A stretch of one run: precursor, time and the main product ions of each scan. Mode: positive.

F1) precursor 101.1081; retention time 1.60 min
strong (>30%): 59.063 101.110
medium (5-30%): 55.058 56.062 84.090
weak (<5%): 60.047 60.057 82.998 83.087

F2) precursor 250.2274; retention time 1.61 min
strong (>30%): 124.086 166.135 208.183 250.227
medium (5-30%): 167.154 233.210
weak (<5%): 83.059 88.113 101.063 107.064 123.079 191.154 215.131 232.133

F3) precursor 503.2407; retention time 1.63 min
strong (>30%): 105.072 119.085 442.970 503.245
medium (5-30%): 133.065 249.111 296.877 338.974 369.172 398.958 420.957 420.985 443.094 486.365

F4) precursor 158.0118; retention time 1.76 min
strong (>30%): 98.977 158.015
medium (5-30%): 54.989 116.955
weak (<5%): 97.993 99.013

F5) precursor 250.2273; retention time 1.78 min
strong (>30%): 166.133 208.180 250.225
medium (5-30%): 124.088 232.161
weak (<5%): 100.115 125.106 167.150 175.112 193.133 193.166 208.071 232.167 233.214

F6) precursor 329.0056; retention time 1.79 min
strong (>30%): 98.984 174.992 252.998 329.006
medium (5-30%): 176.990 250.998 312.247
weak (<5%): 80.976 80.984 102.127 312.264

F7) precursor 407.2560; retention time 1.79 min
strong (>30%): 407.250
medium (5-30%): 155.006 243.032 281.048 282.050 286.905 286.970 346.968
weak (<5%): 59.071 98.986 241.060 253.253 256.963 286.926

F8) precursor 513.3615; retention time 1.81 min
strong (>30%): 184.074 513.364
medium (5-30%): 185.079 186.078 327.212 328.205 453.196
weak (<5%): 104.115 187.072 187.086 328.295 453.154 453.232

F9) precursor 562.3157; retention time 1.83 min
strong (>30%): 517.263 562.319
medium (5-30%): 119.086 263.132
weak (<5%): 105.072 119.050 133.067 293.114 383.171 383.193 397.163 397.197 397.217 517.333

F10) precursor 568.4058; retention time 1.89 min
strong (>30%): 510.356
medium (5-30%): 184.074 492.345 568.409
weak (<5%): 104.108

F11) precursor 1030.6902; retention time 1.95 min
strong (>30%): 1030.689
medium (5-30%): 1019.704
weak (<5%): 104.108 510.358 524.380 532.336 776.013 938.580 952.602 1027.387

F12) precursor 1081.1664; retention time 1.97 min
strong (>30%): 532.340 1081.166
medium (5-30%): 473.264 1041.694 1050.169
weak (<5%): 104.108 533.330 611.300 613.467 954.536 1020.612 1038.685 1041.652 1051.190

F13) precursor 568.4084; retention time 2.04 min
strong (>30%): 510.356
medium (5-30%): 184.074 492.343 568.408
weak (<5%): 104.108

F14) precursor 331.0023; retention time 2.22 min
strong (>30%): 98.985 150.029 176.991 252.998 254.990 314.148 331.006
medium (5-30%): 91.056 98.995 149.019 174.989 248.970 268.266 270.885

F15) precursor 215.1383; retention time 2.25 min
strong (>30%): 113.951 154.978
medium (5-30%): 69.964 131.965 154.930 156.001 173.129 174.011
weak (<5%): 71.941 71.948 196.940

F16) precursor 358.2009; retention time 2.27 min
strong (>30%): 256.966 341.094
medium (5-30%): 313.142 358.203
weak (<5%): 91.056 98.977 149.021 152.060 196.913 228.100 229.030 247.051 297.995 317.031

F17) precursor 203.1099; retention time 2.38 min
strong (>30%): 83.001 101.011 143.001 143.055
medium (5-30%): 101.949 161.098 162.014 203.111
weak (<5%): 184.957

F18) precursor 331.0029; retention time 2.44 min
strong (>30%): 98.984 150.024 176.992 252.995 314.150 330.999
medium (5-30%): 91.054 92.063 149.025 174.991 205.095 206.087 254.992

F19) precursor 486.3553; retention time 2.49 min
strong (>30%): 88.113 486.355
medium (5-30%): 100.109 260.012 299.166 366.011
weak (<5%): 161.095 172.985 217.964 261.968 365.979 426.089

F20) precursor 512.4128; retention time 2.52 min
strong (>30%): 184.073 327.197 327.295
medium (5-30%): 104.110 177.109 185.081 495.378 495.404

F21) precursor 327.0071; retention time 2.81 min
strong (>30%): 98.986 174.992 251.003 327.006
medium (5-30%): 153.072 162.933 168.052 215.026 251.046 266.887 285.936
weak (<5%): 152.059 184.884 220.886

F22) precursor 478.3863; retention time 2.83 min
strong (>30%): 88.114 478.387
medium (5-30%): 88.076 251.179 281.050 297.928 355.222 461.283
weak (<5%): 59.060 59.068

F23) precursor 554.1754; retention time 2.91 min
strong (>30%): 223.063 355.070 371.101 554.172
medium (5-30%): 207.032 267.000 281.050 297.082 341.017 519.139 537.146
weak (<5%): 429.090 433.883 445.119

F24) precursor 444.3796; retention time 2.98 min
strong (>30%): 59.063 444.377
medium (5-30%): 217.962 399.245 427.300
weak (<5%): 88.114 102.125 175.918 299.168 315.167 315.194 324.226 384.009 409.296

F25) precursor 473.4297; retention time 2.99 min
strong (>30%): 88.113 473.434
medium (5-30%): 59.064 413.269
weak (<5%): 88.077 241.095

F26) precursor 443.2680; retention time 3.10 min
strong (>30%): 309.209 443.268
medium (5-30%): 383.247
weak (<5%): 256.973 308.226 323.223 327.224 339.000 353.254 365.235

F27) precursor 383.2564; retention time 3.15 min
strong (>30%): 309.211 383.253
medium (5-30%): 322.989 323.226 324.191 338.998
weak (<5%): 112.992 157.099 163.147 218.946 323.250

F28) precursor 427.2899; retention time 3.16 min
strong (>30%): 427.285
medium (5-30%): 175.045
weak (<5%): 101.111

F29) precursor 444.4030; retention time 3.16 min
strong (>30%): 309.214 310.213
medium (5-30%): 100.113 354.239 384.236 384.252 399.251 444.403
weak (<5%): 59.064 83.082 131.003 426.266

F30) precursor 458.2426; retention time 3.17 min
strong (>30%): 324.189 440.236 458.242
medium (5-30%): 205.998 324.171 327.293 398.215
weak (<5%): 113.950 127.965 145.977 169.977 322.165 327.269 346.930

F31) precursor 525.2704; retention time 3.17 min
strong (>30%): 465.251 525.273
medium (5-30%): 213.005 367.281 391.212 443.248
weak (<5%): 405.200

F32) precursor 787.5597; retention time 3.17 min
strong (>30%): 443.267 727.540 787.556
medium (5-30%): 309.212 383.250 635.493 653.510
weak (<5%): 401.259 441.864 475.305 579.456 653.489 695.519

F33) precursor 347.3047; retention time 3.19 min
strong (>30%): 329.294 330.011 347.306
medium (5-30%): 98.985 174.990 226.971 253.002 254.001 255.262 273.265 279.092 287.236 302.979 327.294

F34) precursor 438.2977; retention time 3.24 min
strong (>30%): 169.026 421.272
medium (5-30%): 113.000 438.299
weak (<5%): 253.253

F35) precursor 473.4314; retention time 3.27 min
strong (>30%): 88.113 413.268 473.430
weak (<5%): 59.064 59.067 353.220 413.301

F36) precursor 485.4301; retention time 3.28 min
strong (>30%): 100.114 444.254 485.433
medium (5-30%): 183.071 443.250 444.282
weak (<5%): 55.057

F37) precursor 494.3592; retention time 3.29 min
strong (>30%): 74.098 445.112
medium (5-30%): 88.113 341.017 429.088 434.215

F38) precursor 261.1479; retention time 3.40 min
strong (>30%): 98.976
medium (5-30%): 99.979 102.125 140.002 141.006 158.995 159.035 159.972 160.001 160.036 200.025 201.004 201.024 201.065

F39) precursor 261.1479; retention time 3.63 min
strong (>30%): 98.976 99.980 158.998 159.032
medium (5-30%): 140.003 141.003 159.971 159.999 160.037 200.941 201.000 201.034 201.075 202.082

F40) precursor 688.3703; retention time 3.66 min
strong (>30%): 431.234 503.302 549.268 671.336 688.367
medium (5-30%): 133.086 265.162 285.168 503.328 549.288 551.292 617.309
weak (<5%): 69.033

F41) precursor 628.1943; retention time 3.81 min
strong (>30%): 355.071 371.101 628.193
medium (5-30%): 207.032 223.063 266.999 281.050 297.081 341.018 429.090 445.119 593.153 611.167
weak (<5%): 241.074

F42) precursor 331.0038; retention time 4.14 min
strong (>30%): 98.985 176.989 314.146 331.003
medium (5-30%): 80.975 91.054 92.061 149.023 150.026 174.991 206.090 226.921 252.995 254.991

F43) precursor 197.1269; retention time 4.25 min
strong (>30%): 113.037 113.951 114.954 152.929 154.977 155.082 155.979 197.128
medium (5-30%): 69.964 71.942 137.904 141.090 155.117
weak (<5%): 59.064

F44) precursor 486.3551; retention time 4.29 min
strong (>30%): 88.114 486.353
medium (5-30%): 217.965 260.014
weak (<5%): 100.112 261.962 322.015 366.000 366.022

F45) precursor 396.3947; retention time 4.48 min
strong (>30%): 59.063 396.393
weak (<5%): 88.110 229.962 333.284 351.199 351.346 354.215 355.092 379.307

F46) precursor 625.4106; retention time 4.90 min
strong (>30%): 625.409
medium (5-30%): 105.071 607.408
weak (<5%): 77.041 79.056 119.050 215.105 239.239 441.808 501.327

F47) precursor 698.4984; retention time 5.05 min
strong (>30%): 698.498
medium (5-30%): 119.084 239.239 385.297 501.360 519.369 653.436
weak (<5%): 135.080 332.910 367.290 560.263 578.253 638.234 638.294

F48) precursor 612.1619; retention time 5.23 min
strong (>30%): 281.051 297.082 355.070 612.163
medium (5-30%): 207.032 223.064 267.001 299.062 373.080 595.138
weak (<5%): 248.987 265.017 371.101 487.058

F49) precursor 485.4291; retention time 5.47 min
strong (>30%): 485.429
medium (5-30%): 59.063 172.982 303.013 407.245
weak (<5%): 88.110

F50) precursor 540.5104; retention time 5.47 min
strong (>30%): 540.509
medium (5-30%): 59.063 523.423
weak (<5%): 89.060 89.069 464.438

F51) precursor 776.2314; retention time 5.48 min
strong (>30%): 355.073 371.101 776.233
medium (5-30%): 223.066 267.001 281.053 297.083 341.020 429.092 445.119 503.108 741.194
weak (<5%): 389.121 741.215

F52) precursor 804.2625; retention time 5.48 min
strong (>30%): 804.256
medium (5-30%): 413.277 414.277
weak (<5%): 371.104 414.268

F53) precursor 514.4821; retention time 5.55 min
strong (>30%): 88.115 514.477
medium (5-30%): 413.254
weak (<5%): 59.065

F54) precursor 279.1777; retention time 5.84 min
strong (>30%): 98.976 149.023 158.996 159.033 201.046
medium (5-30%): 219.054 219.090
weak (<5%): 54.990 88.113 121.027 171.036 173.050 205.087 219.017

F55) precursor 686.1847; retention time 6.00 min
strong (>30%): 355.069 371.101 686.183
medium (5-30%): 223.064 266.998 281.052 297.086 429.087
weak (<5%): 207.031 250.963 341.019 373.084 447.098 669.145

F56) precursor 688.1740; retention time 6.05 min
strong (>30%): 355.069 357.068 688.181
medium (5-30%): 223.064 281.051 283.048 356.069 371.104 372.107 373.099 431.088
weak (<5%): 207.033 282.051 429.088

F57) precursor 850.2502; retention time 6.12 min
strong (>30%): 355.070 850.251
medium (5-30%): 266.998 281.051 341.018 371.101 429.090 445.120 503.106 815.213
weak (<5%): 223.065 297.085 415.038 519.135

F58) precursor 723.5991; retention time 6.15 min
strong (>30%): 664.522 723.599
medium (5-30%): 540.531
weak (<5%): 510.531 516.512 534.520

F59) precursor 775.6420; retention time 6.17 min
strong (>30%): 717.591
medium (5-30%): 184.073 775.643
weak (<5%): 699.580

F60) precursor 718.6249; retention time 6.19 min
strong (>30%): 184.073 185.076
medium (5-30%): 700.583
weak (<5%): 86.098 125.000 716.298

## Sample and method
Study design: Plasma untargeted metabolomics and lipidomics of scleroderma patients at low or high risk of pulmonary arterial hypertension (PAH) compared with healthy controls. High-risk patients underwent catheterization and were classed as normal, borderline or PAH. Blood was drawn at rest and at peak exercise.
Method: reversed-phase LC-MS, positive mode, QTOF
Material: lipid standards
Run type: standard
Title: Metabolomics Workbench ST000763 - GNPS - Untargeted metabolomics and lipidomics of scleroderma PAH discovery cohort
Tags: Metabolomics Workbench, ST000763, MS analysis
